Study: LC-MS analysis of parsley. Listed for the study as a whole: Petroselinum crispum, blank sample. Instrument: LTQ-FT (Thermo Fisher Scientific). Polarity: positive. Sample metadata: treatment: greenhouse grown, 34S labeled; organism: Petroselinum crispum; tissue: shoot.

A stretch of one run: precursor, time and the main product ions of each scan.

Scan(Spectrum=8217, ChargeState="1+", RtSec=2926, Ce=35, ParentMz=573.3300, MZ=[235.1210,555.3633,434.3590,355.0509,245.1807,515.3359,340.1777,385.3638,529.3391], intensity=[1.000,0.829,0.390,0.314,0.285,0.231,0.217,0.216,0.171])

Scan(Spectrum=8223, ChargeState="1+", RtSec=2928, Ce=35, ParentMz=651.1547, MZ=[271.0660,519.0699,565.1078,433.1459], intensity=[1.000,0.605,0.053,0.050])

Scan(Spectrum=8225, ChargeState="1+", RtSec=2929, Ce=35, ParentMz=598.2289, MZ=[434.2067,416.2073,252.1159,270.1998,452.1879,554.2645], intensity=[1.000,0.309,0.201,0.145,0.140,0.046])

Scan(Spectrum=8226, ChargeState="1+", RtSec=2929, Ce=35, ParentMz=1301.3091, MZ=[692.1719,971.0831,838.2285,1177.6946], intensity=[1.000,0.454,0.336,0.301])

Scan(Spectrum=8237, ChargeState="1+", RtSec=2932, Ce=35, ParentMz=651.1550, MZ=[271.1166,519.1213,433.1652,565.1033], intensity=[1.000,0.598,0.062,0.049])

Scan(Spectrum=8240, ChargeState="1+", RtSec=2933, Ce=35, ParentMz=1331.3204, MZ=[439.5445], intensity=[1.000])

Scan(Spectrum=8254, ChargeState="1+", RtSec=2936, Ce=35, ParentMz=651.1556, MZ=[271.0967,520.1925,272.0179,519.1140,566.2047,433.0676,565.0528], intensity=[1.000,0.506,0.499,0.464,0.053,0.047,0.045])

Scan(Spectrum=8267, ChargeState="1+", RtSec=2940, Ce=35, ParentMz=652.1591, MZ=[271.0597,272.1085,520.1988,519.1221,565.0563,566.1172], intensity=[1.000,0.520,0.482,0.454,0.051,0.044])

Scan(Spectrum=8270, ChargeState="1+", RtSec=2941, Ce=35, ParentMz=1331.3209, MZ=[1167.6135,622.4552], intensity=[1.000,0.369])

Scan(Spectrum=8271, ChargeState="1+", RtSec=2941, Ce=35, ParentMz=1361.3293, MZ=[1327.9209,747.1284], intensity=[1.000,0.913])

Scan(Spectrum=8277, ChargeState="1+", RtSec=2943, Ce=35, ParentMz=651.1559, MZ=[271.0717,520.1819,272.1049,519.1394,566.1658,433.1403], intensity=[1.000,0.555,0.531,0.429,0.052,0.044])

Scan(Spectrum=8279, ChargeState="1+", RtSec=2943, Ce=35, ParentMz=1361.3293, MZ=[500.9404], intensity=[1.000])
